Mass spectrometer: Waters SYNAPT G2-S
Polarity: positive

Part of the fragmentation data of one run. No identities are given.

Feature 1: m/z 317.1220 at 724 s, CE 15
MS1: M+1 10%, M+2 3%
big peaks, >40%:
145.010, 153.955, 303.255, 317.123
mid-size peaks, 10-40%:
125.081, 127.830, 150.189, 203.984, 212.153, 244.163, 248.167, 252.045, 257.140, 258.226, 260.801, 272.091, 287.091

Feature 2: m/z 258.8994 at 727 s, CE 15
big peaks, >40%:
123.091, 155.076, 161.110, 174.130, 189.073, 197.115, 215.166, 228.128, 229.097, 231.100
mid-size peaks, 10-40%:
116.050, 119.073, 196.113, 202.137, 215.153, 245.152

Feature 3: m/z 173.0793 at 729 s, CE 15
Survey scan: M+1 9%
big peaks, >40%:
107.069, 109.005, 132.083, 133.070, 134.095, 135.074, 144.084, 159.103, 166.997, 171.068
mid-size peaks, 10-40%:
105.056, 116.014, 145.072, 145.093, 160.098

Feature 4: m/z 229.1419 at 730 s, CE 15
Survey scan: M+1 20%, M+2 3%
big peaks, >40%:
149.087, 229.139
mid-size peaks, 10-40%:
100.957, 115.056, 131.076, 133.092, 134.095, 135.104, 150.101, 153.979, 160.086, 162.103, 173.106, 174.107, 175.111, 178.097, 186.128, 189.112, 190.098, 199.123, 212.142, 217.063

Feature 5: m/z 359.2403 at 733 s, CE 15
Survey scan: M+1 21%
big peaks, >40%:
359.240
mid-size peaks, 10-40%:
183.029, 298.103
small peaks, <10%:
119.088, 188.053, 224.029, 240.061, 240.123, 245.108, 279.163, 313.201, 316.667, 318.257, 320.153, 347.944, 349.107

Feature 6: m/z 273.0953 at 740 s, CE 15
big peaks, >40%:
100.091, 103.070, 116.924, 130.064, 149.983, 161.102, 161.138, 163.084, 163.144, 164.012, 174.077, 182.027, 187.921, 209.886, 213.163, 223.886, 226.986, 249.020, 252.082, 264.935, 265.295, 273.094

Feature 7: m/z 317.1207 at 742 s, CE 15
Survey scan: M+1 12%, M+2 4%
big peaks, >40%:
317.120
mid-size peaks, 10-40%:
138.092, 161.106, 178.120, 203.131, 214.125, 229.070, 233.078, 247.013
small peaks, <10%:
107.017, 143.988, 175.133, 245.151

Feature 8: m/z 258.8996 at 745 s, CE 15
big peaks, >40%:
131.058, 144.058, 149.071, 159.091, 160.114, 178.112, 179.116, 230.152, 235.202
mid-size peaks, 10-40%:
130.077, 134.084, 183.017, 184.098, 188.116, 190.137

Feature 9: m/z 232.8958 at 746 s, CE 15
big peaks, >40%:
116.066, 117.057, 123.078, 132.083, 134.097, 136.100, 145.079, 146.095, 147.093, 148.111, 149.071, 149.121, 150.103, 161.095, 162.091, 164.071, 173.033, 174.080, 190.107, 192.084, 205.147
mid-size peaks, 10-40%:
110.083

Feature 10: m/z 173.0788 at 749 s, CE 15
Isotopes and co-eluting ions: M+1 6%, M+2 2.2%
big peaks, >40%:
117.042, 120.078, 122.093, 130.065, 130.071, 134.060, 134.072, 135.092, 142.145, 143.072, 144.081, 145.083, 156.082, 158.100, 160.055, 169.015
mid-size peaks, 10-40%:
103.900, 119.062, 131.071, 137.048, 159.089

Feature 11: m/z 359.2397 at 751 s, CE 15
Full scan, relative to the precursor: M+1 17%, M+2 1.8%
big peaks, >40%:
359.240
mid-size peaks, 10-40%:
210.249, 270.198, 279.996, 296.871, 344.427, 348.395
small peaks, <10%:
126.979, 134.022, 137.055, 139.160, 162.066, 201.989, 254.859, 275.274, 289.924, 297.316, 304.227, 308.164, 314.906, 315.163, 319.113

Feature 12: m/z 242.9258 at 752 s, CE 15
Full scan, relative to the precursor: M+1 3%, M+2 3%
big peaks, >40%:
115.055, 116.061, 124.087, 132.101, 133.089, 141.073, 173.110, 175.123, 184.111, 186.089, 188.104, 198.100, 204.954, 213.096, 213.112, 215.114, 226.116, 228.064, 228.101, 228.121, 232.089, 236.068

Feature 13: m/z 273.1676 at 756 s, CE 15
big peaks, >40%:
273.167
mid-size peaks, 10-40%:
116.084, 117.156, 145.079, 145.816, 167.871, 180.900, 181.079, 196.108, 202.073, 202.835, 207.782, 215.047, 215.114, 216.777, 218.177, 219.174, 219.201, 223.889, 244.299, 247.310, 268.056

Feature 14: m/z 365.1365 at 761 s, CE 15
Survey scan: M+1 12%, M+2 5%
big peaks, >40%:
269.039, 346.329
mid-size peaks, 10-40%:
214.112, 216.021, 274.222, 297.205, 301.086, 306.096

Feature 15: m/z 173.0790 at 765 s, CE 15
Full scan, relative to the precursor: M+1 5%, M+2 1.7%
big peaks, >40%:
108.080, 116.061, 132.081, 144.079, 148.090, 158.099, 160.094
mid-size peaks, 10-40%:
130.067, 145.076, 160.086, 161.096, 170.847

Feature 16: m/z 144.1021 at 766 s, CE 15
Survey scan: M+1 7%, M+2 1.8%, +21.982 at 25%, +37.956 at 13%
big peaks, >40%:
103.957, 117.058, 144.103

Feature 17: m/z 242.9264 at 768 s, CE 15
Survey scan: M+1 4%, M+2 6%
big peaks, >40%:
124.087, 124.150, 129.014, 129.927, 136.084, 139.893, 144.002, 145.093, 148.089, 151.139, 152.894, 175.102, 178.077, 180.057, 185.144, 188.092, 188.214, 190.094, 190.962, 197.115, 202.153, 231.158

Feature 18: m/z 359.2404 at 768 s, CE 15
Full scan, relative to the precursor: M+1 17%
big peaks, >40%:
359.242
small peaks, <10%:
126.108, 146.064, 158.968, 191.090, 193.047, 242.250, 246.191, 272.131, 282.282, 288.344, 292.163, 338.897, 340.084, 341.694, 343.210, 343.341, 344.910

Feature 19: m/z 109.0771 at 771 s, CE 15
big peaks, >40%:
101.933, 104.881, 109.073
mid-size peaks, 10-40%:
109.077

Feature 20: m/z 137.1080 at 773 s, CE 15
big peaks, >40%:
109.010, 111.008, 123.081, 135.092, 137.111
mid-size peaks, 10-40%:
120.055

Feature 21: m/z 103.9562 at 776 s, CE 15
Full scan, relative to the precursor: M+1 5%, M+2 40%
big peaks, >40%:
103.211

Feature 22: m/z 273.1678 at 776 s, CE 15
big peaks, >40%:
199.111, 218.154, 261.233, 273.167
mid-size peaks, 10-40%:
116.024, 133.086, 134.074, 144.081, 174.079, 180.786, 187.107, 196.000, 198.128, 213.114, 221.900, 247.812, 256.122

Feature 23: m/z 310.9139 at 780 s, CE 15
big peaks, >40%:
149.029, 167.073, 187.086, 194.100, 195.926, 209.061, 252.156, 253.135, 271.161, 299.250
mid-size peaks, 10-40%:
160.105, 175.920, 189.112, 199.954, 210.130, 220.110, 240.766, 253.069, 268.260, 294.213

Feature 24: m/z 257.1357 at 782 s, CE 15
big peaks, >40%:
119.062, 125.935, 172.085, 201.117, 213.125, 215.104, 215.127, 224.100, 225.077, 239.117
mid-size peaks, 10-40%:
111.093, 217.143, 230.132

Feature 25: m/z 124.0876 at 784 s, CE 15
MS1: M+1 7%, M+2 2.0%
big peaks, >40%:
124.089
mid-size peaks, 10-40%:
113.097
small peaks, <10%:
100.884

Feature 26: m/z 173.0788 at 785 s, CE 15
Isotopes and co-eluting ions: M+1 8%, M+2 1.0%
big peaks, >40%:
115.053, 130.067, 142.051, 145.080, 171.076
mid-size peaks, 10-40%:
103.086, 117.054, 141.070, 156.083, 157.079, 159.105, 160.112, 173.079

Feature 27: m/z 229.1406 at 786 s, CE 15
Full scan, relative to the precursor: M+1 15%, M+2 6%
big peaks, >40%:
100.021, 148.091, 189.111
mid-size peaks, 10-40%:
128.064, 131.074, 132.083, 133.064, 136.083, 139.088, 148.065, 158.074, 172.087, 174.124, 188.116, 202.096

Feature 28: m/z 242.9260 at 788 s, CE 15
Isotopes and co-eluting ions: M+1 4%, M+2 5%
big peaks, >40%:
116.052, 124.087, 146.081, 146.151, 157.094, 161.085, 161.107, 162.102, 187.101, 213.892
mid-size peaks, 10-40%:
118.133, 131.077, 147.050, 147.090, 159.075, 161.080, 170.913, 174.103, 174.991, 205.128, 228.218

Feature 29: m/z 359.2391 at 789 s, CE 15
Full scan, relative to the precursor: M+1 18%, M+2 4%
big peaks, >40%:
359.239
mid-size peaks, 10-40%:
232.975, 252.152, 268.301, 319.145
small peaks, <10%:
145.011, 158.964, 160.102, 247.967, 257.076, 268.326, 279.254, 301.134, 314.286, 317.030, 354.010

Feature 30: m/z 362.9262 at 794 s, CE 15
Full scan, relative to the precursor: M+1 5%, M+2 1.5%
big peaks, >40%:
133.062, 145.009, 161.096, 183.082, 206.095, 241.145, 294.166

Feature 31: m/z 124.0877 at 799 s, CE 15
big peaks, >40%:
105.124, 105.871, 108.058, 114.052, 115.119, 118.040
mid-size peaks, 10-40%:
101.002, 101.923, 103.975, 109.965, 112.961, 113.945, 114.952, 115.886, 118.925, 120.042, 121.053

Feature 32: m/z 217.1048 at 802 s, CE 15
big peaks, >40%:
115.985, 116.929, 123.039, 134.928, 134.942, 135.922, 135.929, 135.933, 145.085, 161.113, 171.034, 203.096, 203.181
mid-size peaks, 10-40%:
115.051, 118.919, 124.989, 133.929, 142.077, 150.969, 158.892, 177.893, 191.086

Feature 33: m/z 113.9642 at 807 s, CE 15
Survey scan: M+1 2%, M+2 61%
big peaks, >40%:
103.018, 105.986, 109.078

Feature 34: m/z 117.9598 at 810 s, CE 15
big peaks, >40%:
118.087

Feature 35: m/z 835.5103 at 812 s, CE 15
big peaks, >40%:
133.908, 188.102, 194.901, 265.901, 304.987, 345.718, 362.185, 364.190, 391.681, 549.941, 571.132, 573.902, 627.833, 631.025, 635.551, 669.392, 712.586, 729.367, 741.657, 782.036, 797.092, 831.698

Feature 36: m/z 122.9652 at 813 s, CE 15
big peaks, >40%:
107.206
mid-size peaks, 10-40%:
110.921

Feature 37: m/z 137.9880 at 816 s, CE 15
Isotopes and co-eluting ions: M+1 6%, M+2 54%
big peaks, >40%:
104.047, 109.798, 110.265, 119.239, 127.089, 127.225, 129.207
mid-size peaks, 10-40%:
108.004, 110.497, 117.193, 121.676, 123.475, 132.259

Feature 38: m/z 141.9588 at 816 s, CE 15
big peaks, >40%:
101.172, 123.883

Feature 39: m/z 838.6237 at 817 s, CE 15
big peaks, >40%:
483.771, 541.815, 562.284, 590.870, 632.338, 663.325, 711.200, 718.168, 799.741, 812.527, 824.770
mid-size peaks, 10-40%:
227.042, 303.820, 332.195, 377.155, 539.779, 683.372, 727.082, 758.031, 781.698, 808.828, 833.485

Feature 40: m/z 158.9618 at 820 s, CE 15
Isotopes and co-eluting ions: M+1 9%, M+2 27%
big peaks, >40%:
135.871
mid-size peaks, 10-40%:
102.058, 103.009, 108.018, 113.963, 134.896, 136.080, 138.996, 149.960, 156.809
small peaks, <10%:
117.956

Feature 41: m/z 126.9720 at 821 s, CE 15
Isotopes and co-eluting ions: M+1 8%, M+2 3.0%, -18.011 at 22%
big peaks, >40%:
108.657

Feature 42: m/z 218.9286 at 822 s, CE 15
big peaks, >40%:
101.037, 115.058, 117.957, 118.920, 128.060, 132.899, 132.903, 133.915, 135.972, 136.931, 138.958, 140.926, 142.019, 156.960, 168.923, 179.063, 210.882
mid-size peaks, 10-40%:
106.076, 114.959, 134.097, 135.926

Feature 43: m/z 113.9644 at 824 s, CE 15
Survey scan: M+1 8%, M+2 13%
big peaks, >40%:
103.824, 110.954, 111.691, 112.244

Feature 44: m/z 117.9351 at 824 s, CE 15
big peaks, >40%:
112.714

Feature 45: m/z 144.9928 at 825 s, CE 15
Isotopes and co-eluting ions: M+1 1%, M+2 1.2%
big peaks, >40%:
104.008, 128.061

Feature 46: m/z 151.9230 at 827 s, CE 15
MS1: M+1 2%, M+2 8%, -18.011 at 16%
big peaks, >40%:
113.964, 113.967
mid-size peaks, 10-40%:
108.045, 111.921, 116.876, 117.063, 119.990, 121.065, 136.159, 138.937

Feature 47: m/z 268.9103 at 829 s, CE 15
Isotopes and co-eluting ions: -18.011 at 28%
big peaks, >40%:
132.904, 192.939, 196.873
mid-size peaks, 10-40%:
115.887, 120.955, 133.911, 133.915, 134.894, 134.902, 141.957, 149.908, 150.916, 151.925, 155.862, 166.935, 175.903, 184.863, 184.940, 202.841, 206.823, 225.859, 228.893

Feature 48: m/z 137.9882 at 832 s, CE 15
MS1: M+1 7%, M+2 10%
big peaks, >40%:
102.146, 105.719, 106.075, 107.873, 117.241, 117.483, 126.205, 126.246, 132.253

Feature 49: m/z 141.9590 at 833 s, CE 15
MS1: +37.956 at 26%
big peaks, >40%:
120.027, 124.226

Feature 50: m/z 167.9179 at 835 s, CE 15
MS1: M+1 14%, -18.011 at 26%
big peaks, >40%:
130.895
small peaks, <10%:
112.958, 121.130, 130.942, 141.044, 149.866, 152.058

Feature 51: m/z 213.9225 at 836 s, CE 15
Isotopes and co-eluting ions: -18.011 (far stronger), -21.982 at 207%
big peaks, >40%:
113.964, 125.896, 130.968, 132.906
mid-size peaks, 10-40%:
100.931, 101.940, 114.971, 134.942, 144.892, 149.905, 179.975, 192.872

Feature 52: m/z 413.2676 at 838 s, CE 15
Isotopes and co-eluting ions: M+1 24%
big peaks, >40%:
112.964, 189.016, 189.870, 207.884, 229.876, 244.892, 265.851, 266.332, 266.814, 267.845, 292.284, 298.803, 300.815, 301.282, 311.832, 314.818, 326.804, 331.828, 339.836, 353.811, 355.803, 413.273

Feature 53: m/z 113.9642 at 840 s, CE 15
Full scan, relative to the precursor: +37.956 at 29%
big peaks, >40%:
101.716, 101.725, 102.730, 103.202, 105.639

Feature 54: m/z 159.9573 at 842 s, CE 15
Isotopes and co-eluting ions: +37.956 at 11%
big peaks, >40%:
100.929, 115.053, 115.057, 117.957, 118.922

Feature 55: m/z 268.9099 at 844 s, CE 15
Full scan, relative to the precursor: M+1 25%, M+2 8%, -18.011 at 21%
big peaks, >40%:
124.063, 132.908, 148.922, 149.907, 150.909, 150.917, 150.934, 152.920, 157.892, 166.930, 169.870, 185.947, 258.912, 267.221
mid-size peaks, 10-40%:
134.896, 143.086, 166.938, 173.937, 182.940, 193.896, 208.189, 210.885

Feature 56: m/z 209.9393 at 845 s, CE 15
big peaks, >40%:
132.905
mid-size peaks, 10-40%:
102.887, 121.954, 124.968, 140.916, 150.910, 151.039, 151.168, 151.895, 151.915, 161.162, 165.071, 167.917, 169.916, 181.920, 190.929, 192.102
small peaks, <10%:
150.915

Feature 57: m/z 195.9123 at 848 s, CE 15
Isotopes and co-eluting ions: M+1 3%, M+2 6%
big peaks, >40%:
101.999, 103.041, 118.920, 134.030, 150.103, 154.144, 161.130, 169.184, 187.035
mid-size peaks, 10-40%:
118.916, 122.967, 151.032, 186.032

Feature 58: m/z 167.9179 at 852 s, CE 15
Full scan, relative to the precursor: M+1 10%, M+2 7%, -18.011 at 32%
big peaks, >40%:
110.326, 124.467, 126.206, 149.045

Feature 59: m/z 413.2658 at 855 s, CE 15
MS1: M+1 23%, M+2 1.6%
big peaks, >40%:
118.858, 174.148, 247.176, 249.834, 260.270, 260.765, 267.847, 278.809, 290.873, 311.843, 315.255, 317.776, 320.008, 320.807, 322.249, 339.831, 358.240, 397.167, 408.124
mid-size peaks, 10-40%:
178.909, 328.058, 345.395

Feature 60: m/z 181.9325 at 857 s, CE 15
big peaks, >40%:
114.685, 124.898, 165.995
